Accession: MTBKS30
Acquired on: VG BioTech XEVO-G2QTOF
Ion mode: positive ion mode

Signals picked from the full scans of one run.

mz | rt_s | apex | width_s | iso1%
163.043 | 512 | 2.4e2 | 2 | -
171.150 | 512 | 1.3e2 | 1 | -
213.186 | 512 | 1.3e2 | 4 | -
281.246 | 512 | 3.0e2 | 4 | -
355.100 | 512 | 1.4e2 | 3 | -
112.519 | 512 | 3.1e2 | 2 | -
449.107 | 512 | 2.2e2 | 3 | -
91.497 | 512 | 1.1e2 | 4 | -
110.020 | 514 | 3.1e2 | 3 | -
94.046 | 514 | 2.4e2 | 2 | -
128.950 | 514 | 1.7e2 | 3 | -
190.954 | 514 | 1.7e2 | 3 | -
564.408 | 514 | 1.6e2 | 3 | -
342.297 | 514 | 1.6e2 | 4 | -
182.959 | 514 | 1.6e2 | 3 | -
113.017 | 514 | 2.6e2 | 4 | -
297.243 | 514 | 2.0e2 | 3 | -
224.163 | 514 | 1.4e2 | 4 | -
140.998 | 514 | 1.1e2 | 3 | -
279.234 | 514 | 2.8e2 | 5 | -
190.961 | 514 | 1.6e2 | 5 | -
149.930 | 515 | 1.3e2 | 4 | -
94.043 | 515 | 1.6e2 | 2 | -
153.129 | 515 | 1.3e2 | 1 | -
223.991 | 515 | 1.2e2 | 2 | -
141.979 | 516 | 1.5e2 | 5 | -
251.141 | 516 | 1.2e2 | 1 | -
142.120 | 516 | 2.4e2 | 2 | -
188.961 | 516 | 1.9e2 | 3 | -
130.968 | 516 | 1.4e2 | 2 | -
224.166 | 517 | 1.7e2 | 5 | -
281.257 | 517 | 1.7e2 | 1 | -
132.529 | 517 | 1.2e2 | 2 | -
158.960 | 517 | 3.4e2 | 4 | -
142.125 | 517 | 1.8e2 | 4 | -
90.506 | 517 | 4.1e2 | 7 | -
186.955 | 517 | 1.3e2 | 3 | -
169.975 | 517 | 1.2e2 | 2 | -
91.504 | 517 | 2.5e2 | 1 | -
102.033 | 517 | 1.3e2 | 2 | -
